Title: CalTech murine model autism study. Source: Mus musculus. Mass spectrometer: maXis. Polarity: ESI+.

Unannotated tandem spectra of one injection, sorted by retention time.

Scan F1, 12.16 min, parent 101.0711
mz <- c(100.0575, 100.1089, 101.0689)
intensity <- c(86, 79, 999)

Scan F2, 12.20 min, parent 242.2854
mz <- c(85.1000, 114.9598, 126.9710, 156.0760, 158.0975, 199.1129, 215.1525, 221.0081, 224.1186, 233.8924, 242.2820)
intensity <- c(104, 101, 75, 75, 121, 72, 137, 88, 108, 49, 999)

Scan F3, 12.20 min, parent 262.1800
mz <- c(133.0630, 180.8737, 192.8753, 205.0519, 216.8925, 218.1681, 220.1043, 240.0541, 262.1778)
intensity <- c(65, 54, 67, 46, 65, 65, 67, 81, 999)

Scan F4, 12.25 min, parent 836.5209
mz <- c(93.0671, 125.0003, 167.9793, 176.9882, 184.0743, 185.9927, 203.1241, 373.2123, 443.2572, 465.2400, 487.1635, 487.2168, 488.2423, 508.2703, 552.2558, 553.2476, 633.4645, 649.5143, 651.5353, 652.5460, 773.5095, 782.5667, 793.4843, 832.5611, 833.5911, 834.5103, 834.6020, 836.5147)
intensity <- c(29, 33, 71, 29, 275, 99, 32, 54, 35, 64, 31, 49, 26, 39, 77, 62, 35, 66, 152, 81, 39, 27, 40, 74, 73, 32, 56, 999)

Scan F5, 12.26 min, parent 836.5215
mz <- c(124.9366, 124.9974, 145.0894, 146.9804, 167.9816, 176.9948, 184.0734, 191.0748, 226.0205, 239.9675, 329.2440, 341.3070, 398.2648, 465.2386, 487.2242, 508.2738, 509.1909, 552.2464, 649.5099, 650.5181, 651.5387, 652.5328, 746.4932, 832.5794, 833.5944, 834.5138, 834.6103, 836.5179)
intensity <- c(39, 31, 31, 50, 87, 37, 314, 31, 80, 32, 46, 31, 36, 42, 118, 40, 63, 35, 67, 33, 153, 47, 32, 56, 77, 68, 31, 999)

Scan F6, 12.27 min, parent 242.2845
mz <- c(85.1005, 115.9617, 158.9725, 182.1532, 182.1976, 198.9402, 199.1070, 212.9212, 218.0030, 233.8887, 240.1776, 242.2824)
intensity <- c(111, 120, 145, 140, 83, 145, 45, 66, 91, 50, 50, 999)

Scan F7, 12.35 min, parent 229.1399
mz <- c(119.9749, 130.0898, 142.9917, 148.0837, 149.0773, 160.0744, 162.1013, 163.9635, 164.9694, 165.9205, 167.0646, 172.0940, 186.9809, 187.0966, 188.9380, 189.1000, 204.9950, 211.1214, 212.1287, 213.1811, 229.1420)
intensity <- c(65, 121, 55, 78, 47, 49, 33, 127, 35, 29, 53, 49, 37, 45, 37, 59, 47, 51, 37, 53, 999)

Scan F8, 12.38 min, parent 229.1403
mz <- c(90.9796, 101.9664, 114.9388, 116.9532, 118.9660, 119.9764, 132.0540, 145.9534, 147.0776, 148.0859, 160.0008, 162.9926, 169.9787, 171.1763, 181.9767, 184.8774, 188.9835, 193.1658, 211.1255, 212.1250, 229.1404)
intensity <- c(64, 45, 45, 71, 74, 107, 52, 71, 40, 66, 33, 59, 43, 85, 93, 74, 50, 50, 104, 47, 999)

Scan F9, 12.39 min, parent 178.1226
mz <- c(91.9834, 112.9157, 119.0500, 135.9239, 135.9896, 136.0892, 149.1052, 159.0872, 162.1177, 178.1251)
intensity <- c(49, 104, 73, 135, 73, 101, 87, 76, 73, 999)

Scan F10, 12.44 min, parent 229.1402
mz <- c(142.0262, 142.9900, 148.0798, 149.0710, 163.9657, 170.1542, 175.1213, 181.9487, 188.0999, 189.1104, 190.0279, 196.1664, 211.1256, 229.1424)
intensity <- c(62, 120, 62, 49, 78, 47, 52, 52, 60, 49, 83, 55, 148, 999)

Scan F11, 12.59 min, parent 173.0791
mz <- c(87.0464, 130.0988, 131.9339, 146.0999, 155.1483, 167.9483, 173.0797)
intensity <- c(87, 117, 70, 83, 130, 83, 999)

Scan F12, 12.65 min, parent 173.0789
mz <- c(90.9021, 117.0702, 130.0558, 131.0845, 155.1048, 173.0786)
intensity <- c(48, 65, 99, 68, 85, 999)

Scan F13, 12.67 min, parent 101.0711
mz <- c(89.0024, 101.0710)
intensity <- c(54, 999)

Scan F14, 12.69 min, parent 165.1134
mz <- c(80.9488, 83.0604, 84.0451, 119.9743, 121.0880, 124.0766, 124.0936, 125.0820, 148.0889, 165.1109)
intensity <- c(101, 109, 118, 84, 109, 122, 210, 222, 189, 999)

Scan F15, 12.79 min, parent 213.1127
mz <- c(80.9536, 83.0846, 102.0953, 111.0802, 130.0880, 131.0905, 137.0968, 162.9931, 170.1951, 172.0675, 193.0022, 195.0645, 213.1120)
intensity <- c(78, 177, 130, 151, 882, 104, 108, 156, 130, 74, 117, 95, 999)

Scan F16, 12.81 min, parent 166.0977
mz <- c(82.9483, 83.0627, 109.0980, 124.0850, 125.8643, 126.0958, 148.0855, 166.0995)
intensity <- c(133, 136, 154, 454, 59, 73, 136, 999)

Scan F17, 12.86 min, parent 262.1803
mz <- c(119.0847, 135.0019, 149.0551, 157.1055, 170.0527, 173.0947, 189.0889, 196.8664, 203.0248, 206.0006, 210.8836, 219.1152, 219.9681, 220.8612, 235.8950, 262.1784)
intensity <- c(51, 83, 41, 59, 77, 53, 73, 53, 67, 39, 28, 35, 41, 28, 47, 999)

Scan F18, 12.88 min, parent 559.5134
mz <- c(80.9497, 142.1261, 184.1074, 200.8598, 215.0150, 216.9189, 224.8625, 225.1123, 235.0553, 254.8191, 259.9809, 300.0533, 313.8770, 350.0072, 351.1795, 353.2226, 377.8988, 400.7298, 401.2537, 437.1843, 442.9919, 457.2792, 512.0483, 522.7537, 556.3688, 557.3123, 557.3682, 559.5190)
intensity <- c(14, 17, 14, 14, 14, 15, 13, 13, 16, 23, 14, 13, 20, 12, 12, 11, 14, 12, 19, 16, 13, 12, 14, 17, 11, 13, 19, 999)

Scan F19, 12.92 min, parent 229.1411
mz <- c(80.9499, 112.1106, 119.9759, 145.9555, 157.9850, 163.9696, 164.9692, 165.9670, 181.9736, 186.9863, 189.1131, 199.9990, 211.1252, 229.1406)
intensity <- c(68, 73, 117, 91, 60, 70, 52, 68, 47, 60, 68, 55, 86, 999)

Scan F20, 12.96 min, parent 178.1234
mz <- c(119.0489, 135.9711, 178.1244)
intensity <- c(167, 83, 999)

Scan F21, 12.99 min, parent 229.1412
mz <- c(90.9820, 133.9749, 145.9543, 148.0880, 149.0712, 162.9977, 163.9685, 181.1001, 184.8922, 186.9791, 187.0132, 187.9750, 189.1151, 204.9954, 211.1204, 229.1418)
intensity <- c(138, 37, 91, 72, 57, 69, 69, 64, 74, 59, 52, 62, 59, 57, 57, 999)

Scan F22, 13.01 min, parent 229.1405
mz <- c(90.9750, 103.8755, 115.9607, 117.0619, 119.9767, 134.9586, 148.0874, 149.0731, 158.9589, 163.9672, 168.0363, 176.1135, 184.8920, 187.1216, 188.9762, 189.1150, 190.0927, 206.9871, 229.1396)
intensity <- c(73, 48, 69, 187, 83, 107, 62, 111, 90, 142, 55, 48, 83, 69, 59, 90, 107, 90, 999)

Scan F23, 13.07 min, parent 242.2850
mz <- c(90.9769, 98.9655, 125.0310, 134.0247, 179.9840, 200.1190, 213.8734, 219.0013, 228.8931)
intensity <- c(717, 630, 999, 500, 565, 413, 543, 456, 521)

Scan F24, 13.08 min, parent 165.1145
mz <- c(80.9474, 82.9421, 120.0860, 124.0883, 125.0713, 138.1119, 148.0867, 165.1142)
intensity <- c(110, 52, 110, 148, 59, 65, 117, 999)

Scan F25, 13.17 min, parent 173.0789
mz <- c(90.9030, 90.9739, 127.1103, 144.0805, 149.9398, 173.0789)
intensity <- c(79, 56, 93, 99, 152, 999)

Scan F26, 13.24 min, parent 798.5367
mz <- c(101.0751, 125.1050, 145.9959, 164.0082, 181.0807, 226.9480, 264.2665, 307.2953, 414.2890, 440.9034, 487.2205, 633.8197, 635.5453, 653.5445, 654.5578, 655.5646, 657.5278, 658.5213, 733.4567, 737.5471, 755.4930, 756.4942, 795.5105, 795.5800, 796.3432, 796.5147, 796.6804, 798.5468)
intensity <- c(38, 41, 52, 240, 38, 41, 54, 72, 52, 44, 71, 42, 39, 42, 98, 65, 101, 87, 41, 39, 299, 76, 86, 47, 58, 93, 57, 999)

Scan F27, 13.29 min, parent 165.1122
mz <- c(80.9483, 83.0613, 107.0590, 120.0806, 124.0889, 136.0907, 146.9496, 148.0894, 149.0809, 165.1146)
intensity <- c(210, 203, 83, 188, 244, 113, 79, 128, 71, 999)

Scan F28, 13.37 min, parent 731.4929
mz <- c(169.9215, 184.0747, 203.1274, 281.1307, 335.1919, 439.2065, 495.2701, 551.2820, 607.3970, 663.4515, 665.4141, 665.5215, 669.4549, 685.4466, 686.4394, 686.5474, 687.3663, 687.4429, 688.0748, 688.4425, 689.4527, 708.1431, 727.0988, 727.4726, 727.9771, 728.4745, 728.6660, 731.4901)
intensity <- c(15, 264, 15, 17, 20, 23, 32, 16, 42, 66, 14, 26, 14, 36, 739, 17, 39, 999, 15, 159, 67, 14, 14, 46, 40, 44, 15, 233)

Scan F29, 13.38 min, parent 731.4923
mz <- c(146.9847, 184.0743, 185.0783, 321.1004, 439.2122, 440.2044, 476.8313, 495.2589, 551.3292, 607.4202, 663.4420, 663.4979, 666.5239, 685.4275, 686.2529, 686.4424, 687.3384, 687.4442, 688.4478, 689.4499, 713.5175, 726.9871, 727.4722, 727.9759, 728.4556, 728.5116, 728.9607, 731.4946)
intensity <- c(20, 397, 48, 23, 21, 45, 23, 33, 39, 28, 28, 48, 38, 37, 28, 826, 36, 999, 165, 34, 21, 25, 47, 52, 42, 52, 28, 311)

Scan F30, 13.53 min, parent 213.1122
mz <- c(97.0619, 97.1018, 111.0344, 130.0866, 170.1944, 171.1972, 177.0491, 186.0319, 186.0871, 195.9452, 213.1138)
intensity <- c(68, 139, 65, 567, 60, 63, 47, 78, 65, 55, 999)

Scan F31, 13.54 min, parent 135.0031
mz <- c(117.9592, 119.0615, 135.0026)
intensity <- c(67, 111, 999)

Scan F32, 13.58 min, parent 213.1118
mz <- c(95.0622, 96.9225, 119.0564, 122.1275, 130.0876, 153.1613, 170.1868, 179.1017, 213.1134)
intensity <- c(88, 59, 64, 48, 999, 45, 72, 67, 714)

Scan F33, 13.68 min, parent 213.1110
mz <- c(97.1014, 111.0382, 111.1196, 112.8807, 119.0566, 130.0869, 144.0983, 153.1627, 154.1682, 170.1491, 170.1919, 171.1945, 213.1142)
intensity <- c(145, 66, 184, 42, 81, 510, 63, 100, 97, 72, 78, 103, 999)

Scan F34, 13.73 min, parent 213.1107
mz <- c(97.1066, 130.0856, 132.0699, 146.0822, 153.1605, 170.1919, 174.1049, 200.8304, 213.1145)
intensity <- c(205, 999, 85, 50, 85, 312, 81, 138, 843)

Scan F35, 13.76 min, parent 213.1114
mz <- c(130.0847, 132.0936, 156.0961, 167.9683, 170.1861, 198.1071, 199.7946, 213.1128)
intensity <- c(999, 52, 63, 68, 74, 77, 38, 832)

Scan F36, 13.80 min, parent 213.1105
mz <- c(83.0841, 96.9185, 130.0628, 130.0860, 145.0417, 145.1434, 153.1662, 163.0907, 170.1914, 173.9003, 195.1294, 196.1421, 213.1124)
intensity <- c(231, 73, 96, 856, 96, 54, 73, 93, 309, 54, 81, 85, 999)

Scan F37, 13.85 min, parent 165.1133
mz <- c(124.0896, 125.0814, 147.0937, 148.0864, 165.1154)
intensity <- c(59, 61, 198, 126, 999)

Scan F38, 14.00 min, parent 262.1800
mz <- c(80.9472, 84.9892, 90.9770, 134.9982, 138.9102, 148.9760, 155.1074, 181.8025, 189.0924, 203.9963, 204.0728, 228.8937, 234.9015, 237.9953, 245.1481, 260.1937, 262.1784)
intensity <- c(44, 23, 29, 90, 21, 20, 23, 34, 46, 31, 29, 42, 38, 31, 42, 41, 999)

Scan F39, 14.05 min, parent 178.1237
mz <- c(91.0512, 119.0474, 120.0487, 121.0298, 153.9400, 163.1164, 178.1217)
intensity <- c(104, 239, 52, 58, 77, 85, 999)

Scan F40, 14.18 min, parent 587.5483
mz <- c(164.0830, 167.0667, 215.0921, 242.8549, 256.9021, 260.9516, 265.1017, 277.1104, 281.1158, 282.2804, 299.9450, 301.0051, 308.8748, 345.9468, 359.7456, 363.0589, 415.1724, 429.0352, 449.6579, 469.0229, 473.9018, 498.5225, 538.6672, 543.8873, 584.4246, 585.2429, 585.4894, 587.5523)
intensity <- c(19, 19, 15, 13, 37, 14, 29, 22, 13, 13, 15, 16, 15, 13, 17, 14, 13, 16, 22, 13, 13, 14, 19, 13, 19, 16, 21, 999)

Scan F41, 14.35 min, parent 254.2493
mz <- c(80.9476, 171.1132, 172.0942, 184.8917, 212.1833, 212.2381, 252.2334, 254.2457)
intensity <- c(110, 134, 152, 226, 124, 198, 87, 999)

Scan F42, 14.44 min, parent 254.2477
mz <- c(83.0838, 100.0806, 157.9915, 207.1975, 212.2368, 254.2460)
intensity <- c(105, 125, 109, 57, 287, 999)

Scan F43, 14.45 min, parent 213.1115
mz <- c(84.0783, 129.0482, 130.0874, 135.0804, 156.1005, 157.0859, 170.1883, 171.1961, 213.1125)
intensity <- c(72, 85, 999, 46, 75, 85, 170, 69, 532)

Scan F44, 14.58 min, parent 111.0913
mz <- c(88.0063, 97.0101, 100.0105, 106.0152, 107.0100, 109.0184, 111.0901)
intensity <- c(670, 999, 505, 976, 400, 270, 870)

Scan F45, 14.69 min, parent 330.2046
mz <- c(119.0818, 124.0875, 125.0665, 143.1258, 148.0818, 158.9605, 164.8726, 165.1152, 166.1080, 200.8548, 207.1230, 208.1226, 210.8758, 212.8753, 230.1424, 240.2712, 246.8677, 250.8597, 254.1829, 262.1336, 264.8708, 272.1446, 282.8907, 283.8788, 306.9277, 308.9075, 312.8966, 328.1047)
intensity <- c(59, 577, 69, 89, 79, 66, 79, 613, 76, 102, 999, 139, 79, 115, 168, 175, 86, 96, 59, 73, 73, 73, 122, 73, 79, 66, 89, 69)

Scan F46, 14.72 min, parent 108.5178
mz <- c(77.9833, 77.9998, 87.0050, 88.0042, 89.9497, 94.0163, 96.0092, 97.0074, 98.0120, 98.9515, 105.0153)
intensity <- c(155, 136, 999, 178, 98, 216, 478, 225, 183, 98, 98)

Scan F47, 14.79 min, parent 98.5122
mz <- c(74.9404, 77.9986, 80.0356, 86.0053, 87.0040, 88.0030, 89.0040, 90.9449, 91.9469, 95.0109, 95.9755, 96.0099, 97.0101)
intensity <- c(23, 182, 36, 83, 999, 55, 34, 59, 23, 38, 37, 909, 172)

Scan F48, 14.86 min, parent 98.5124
mz <- c(77.9996, 79.0162, 82.9964, 86.0084, 86.9400, 87.0046, 87.1077, 88.9325, 88.9509, 90.9455, 95.0129, 95.9355, 96.0097, 96.1043, 97.0105)
intensity <- c(162, 16, 41, 43, 16, 999, 17, 21, 10, 46, 20, 17, 766, 13, 52)

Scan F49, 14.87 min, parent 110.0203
mz <- c(77.9999, 82.9984, 86.0066, 87.0045, 87.0739, 88.0047, 90.0090, 90.9486, 95.0121, 96.0099, 97.0083, 98.0142, 99.0136, 99.9475, 105.0140, 106.0154, 108.0201, 110.0212)
intensity <- c(97, 23, 63, 999, 11, 21, 31, 27, 45, 766, 32, 78, 354, 52, 35, 20, 33, 58)

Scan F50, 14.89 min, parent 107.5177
mz <- c(82.0001, 84.0133, 86.0087, 86.0834, 88.9306, 90.9037, 93.0194)
intensity <- c(177, 335, 999, 221, 145, 114, 550)

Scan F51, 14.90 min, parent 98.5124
mz <- c(78.0001, 85.9784, 86.0077, 87.0049, 87.8784, 88.0064, 90.9466, 91.9843, 95.0126, 96.0093, 97.0087)
intensity <- c(103, 22, 88, 999, 20, 34, 31, 12, 52, 955, 28)
